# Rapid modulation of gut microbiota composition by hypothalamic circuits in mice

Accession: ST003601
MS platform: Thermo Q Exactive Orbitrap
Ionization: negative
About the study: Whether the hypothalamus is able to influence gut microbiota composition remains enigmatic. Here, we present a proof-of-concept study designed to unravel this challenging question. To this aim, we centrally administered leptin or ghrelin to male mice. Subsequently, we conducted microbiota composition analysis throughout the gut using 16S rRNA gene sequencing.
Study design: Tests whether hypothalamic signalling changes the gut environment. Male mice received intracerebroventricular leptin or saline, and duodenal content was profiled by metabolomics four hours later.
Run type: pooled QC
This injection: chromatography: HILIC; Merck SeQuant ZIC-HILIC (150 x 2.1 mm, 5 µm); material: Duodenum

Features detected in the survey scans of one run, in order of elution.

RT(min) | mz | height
15.41 | 144.9246 | 3.5e4
15.41 | 84.0097 | 3.4e4
15.41 | 162.0572 | 2.8e4
15.46 | 107.9951 | 6.4e4
15.46 | 115.0162 | 2.8e4
15.46 | 451.2705 | 2.5e4
15.52 | 258.1821 | 4.6e5
15.52 | 315.2042 | 1.9e5
15.52 | 182.9810 | 1.0e5
15.52 | 146.9246 | 3.6e4
15.57 | 68.9958 | 3.6e5
15.57 | 180.9740 | 1.1e5
15.57 | 354.1784 | 8.2e4
15.57 | 183.0002 | 4.7e4
15.57 | 467.3015 | 4.6e4
15.57 | 188.9339 | 4.0e4
15.57 | 82.9466 | 3.1e4
15.57 | 182.9230 | 2.2e4
15.62 | 158.9797 | 7.5e5
15.62 | 130.9586 | 7.4e4
15.62 | 197.9639 | 6.4e4
15.62 | 91.0311 | 6.0e4
15.62 | 240.9110 | 4.3e4
15.62 | 135.0520 | 4.1e4
15.62 | 243.9566 | 3.8e4
15.62 | 241.8992 | 3.7e4
15.62 | 104.9551 | 3.4e4
15.68 | 160.8431 | 6.8e5
15.68 | 214.8805 | 2.3e5
15.68 | 164.8371 | 2.3e5
15.68 | 216.8775 | 9.4e4
15.68 | 191.8561 | 7.9e4
15.68 | 130.9849 | 7.7e4
15.68 | 161.8769 | 5.3e4
15.68 | 210.9325 | 4.6e4
15.68 | 170.8718 | 3.9e4
15.68 | 236.9537 | 3.3e4
15.68 | 154.9295 | 2.6e4
15.73 | 91.0165 | 1.0e5
15.73 | 135.9722 | 5.5e4
15.73 | 116.9085 | 3.8e4
15.73 | 143.0725 | 2.6e4
15.78 | 187.8618 | 8.0e5
15.78 | 162.8402 | 6.7e5
15.78 | 253.1307 | 5.3e5
15.78 | 119.9483 | 2.2e5
15.78 | 160.9772 | 1.2e5
15.78 | 381.1894 | 1.2e5
15.78 | 90.9852 | 7.9e4
15.78 | 159.8798 | 7.3e4
15.78 | 185.8666 | 5.9e4
15.78 | 372.2254 | 5.4e4
15.78 | 114.9912 | 5.2e4
15.78 | 181.9481 | 4.0e4
15.78 | 69.0095 | 3.8e4
15.78 | 192.9599 | 3.2e4
15.84 | 235.9539 | 2.1e5
15.84 | 71.0139 | 1.9e5
15.84 | 316.1264 | 1.5e5
15.84 | 157.0129 | 1.4e5
15.84 | 345.2146 | 1.2e5
15.84 | 159.9804 | 1.1e5
15.84 | 102.9578 | 1.0e5
15.84 | 226.9666 | 9.5e4
15.84 | 164.9580 | 8.5e4
15.84 | 359.2303 | 8.0e4
15.84 | 148.9508 | 4.9e4
15.84 | 203.0056 | 4.2e4
15.84 | 197.8905 | 3.8e4
15.84 | 121.0056 | 3.8e4
15.84 | 325.2384 | 3.6e4
15.84 | 211.9141 | 3.5e4
15.89 | 129.9770 | 3.7e5
15.89 | 174.0029 | 1.2e5
15.89 | 175.9698 | 8.0e4
15.89 | 141.0319 | 4.0e4
15.89 | 224.0416 | 2.9e4
15.94 | 539.2824 | 1.2e5
15.94 | 180.9007 | 4.8e4
16.00 | 258.1821 | 5.5e5
16.00 | 226.9968 | 3.4e4
16.05 | 257.0715 | 3.6e5
16.05 | 289.0677 | 5.2e4
16.05 | 283.2645 | 3.3e4
16.10 | 318.1430 | 5.4e5
16.10 | 331.1137 | 4.1e5
16.10 | 190.0397 | 2.0e5
16.10 | 155.0604 | 1.9e5
16.10 | 137.0369 | 9.3e4
16.10 | 229.0047 | 9.1e4
16.10 | 252.0392 | 8.4e4
16.10 | 282.0053 | 8.4e4
16.10 | 199.0508 | 6.8e4
16.10 | 290.0371 | 6.5e4
16.10 | 274.0114 | 5.9e4
16.10 | 73.9707 | 4.1e4
16.10 | 268.0424 | 3.3e4
16.10 | 82.9466 | 3.2e4
16.10 | 311.2229 | 2.6e4
16.16 | 226.0697 | 6.1e5
16.16 | 222.0500 | 4.2e5
16.16 | 239.0401 | 3.7e5
16.16 | 162.0712 | 1.8e5
16.16 | 154.0571 | 1.2e5
16.16 | 248.0511 | 1.0e5
16.16 | 160.0627 | 3.9e4
16.16 | 62.9854 | 2.9e4
16.21 | 91.0275 | 4.7e5
16.21 | 90.9798 | 2.4e5
16.21 | 102.0206 | 2.3e5
16.21 | 231.0611 | 1.1e5
16.21 | 90.9886 | 7.4e4
16.21 | 221.0326 | 6.2e4
16.21 | 315.2040 | 6.0e4
16.21 | 132.0679 | 5.3e4
16.21 | 185.0575 | 4.2e4
16.21 | 136.0527 | 3.7e4
16.21 | 163.0413 | 2.8e4
16.26 | 68.9958 | 3.3e5
16.26 | 142.0521 | 2.8e5
16.26 | 313.2387 | 9.4e4
16.26 | 184.9937 | 9.0e4
16.26 | 136.0358 | 8.2e4
16.26 | 173.0943 | 6.3e4
16.26 | 453.2862 | 5.5e4
16.26 | 129.0325 | 5.2e4
16.26 | 346.0561 | 4.5e4
16.26 | 144.9930 | 4.1e4
16.26 | 141.0207 | 3.0e4
16.26 | 173.0829 | 3.0e4
16.32 | 248.9219 | 1.5e5
16.32 | 82.9466 | 4.3e4
16.32 | 239.0778 | 4.2e4
16.37 | 187.8617 | 2.6e5
16.37 | 121.0308 | 1.8e5
16.37 | 91.0156 | 1.2e5
16.37 | 182.9811 | 8.8e4
16.37 | 251.1154 | 6.4e4
16.37 | 295.2280 | 3.8e4
16.37 | 90.9745 | 3.6e4
16.42 | 109.0420 | 6.7e4
16.42 | 130.0632 | 3.9e4
16.42 | 224.0417 | 3.2e4
16.48 | 219.1104 | 6.3e5
16.48 | 131.0838 | 4.6e5
16.48 | 533.1050 | 2.9e5
16.48 | 345.2151 | 1.3e5
16.48 | 313.0986 | 5.1e4
16.48 | 255.0097 | 4.0e4
16.48 | 115.0162 | 4.0e4
16.48 | 134.0009 | 2.9e4
16.53 | 183.1135 | 4.3e5
16.53 | 241.0921 | 4.3e5
16.53 | 236.1003 | 2.5e5
16.53 | 258.0819 | 1.3e5
16.53 | 209.0818 | 1.2e5
16.53 | 276.1387 | 8.4e4
16.53 | 185.0131 | 8.3e4
16.53 | 386.2414 | 6.4e4
16.53 | 373.2211 | 6.1e4
16.53 | 319.0349 | 5.8e4
16.58 | 148.0451 | 1.7e5
16.58 | 309.0795 | 7.1e4
16.58 | 299.0957 | 4.6e4
16.58 | 154.0587 | 3.9e4
16.64 | 68.9958 | 3.4e5
16.64 | 168.0790 | 7.1e4
16.64 | 84.9437 | 3.9e4
16.64 | 243.0097 | 2.8e4
16.69 | 91.0276 | 4.2e5
16.69 | 255.1099 | 4.0e5
16.69 | 272.1728 | 8.3e4
16.69 | 573.2101 | 6.5e4
16.69 | 118.9054 | 3.6e4
16.69 | 236.0051 | 3.4e4
16.69 | 304.2363 | 3.2e4
16.75 | 187.8618 | 6.0e5
16.75 | 160.8431 | 4.6e5
16.75 | 162.8402 | 4.5e5
16.75 | 189.8588 | 3.8e5
16.75 | 214.8805 | 1.9e5
16.75 | 164.8372 | 1.7e5
16.75 | 114.9911 | 5.0e4
16.75 | 135.0520 | 3.2e4
16.80 | 288.0947 | 1.3e5
16.80 | 568.3105 | 1.2e5
16.80 | 142.9829 | 7.5e4
16.80 | 283.1048 | 6.2e4
16.80 | 162.9835 | 3.1e4
16.85 | 172.9588 | 9.3e4
16.85 | 210.9324 | 8.5e4
16.85 | 96.0100 | 6.2e4
16.85 | 245.0546 | 3.3e4
16.91 | 91.0275 | 3.9e5
16.91 | 291.0284 | 9.4e4
16.91 | 236.9536 | 6.5e4
16.91 | 255.0099 | 5.0e4
16.91 | 140.0131 | 3.8e4
16.91 | 137.0468 | 3.4e4
16.96 | 235.9539 | 4.2e5
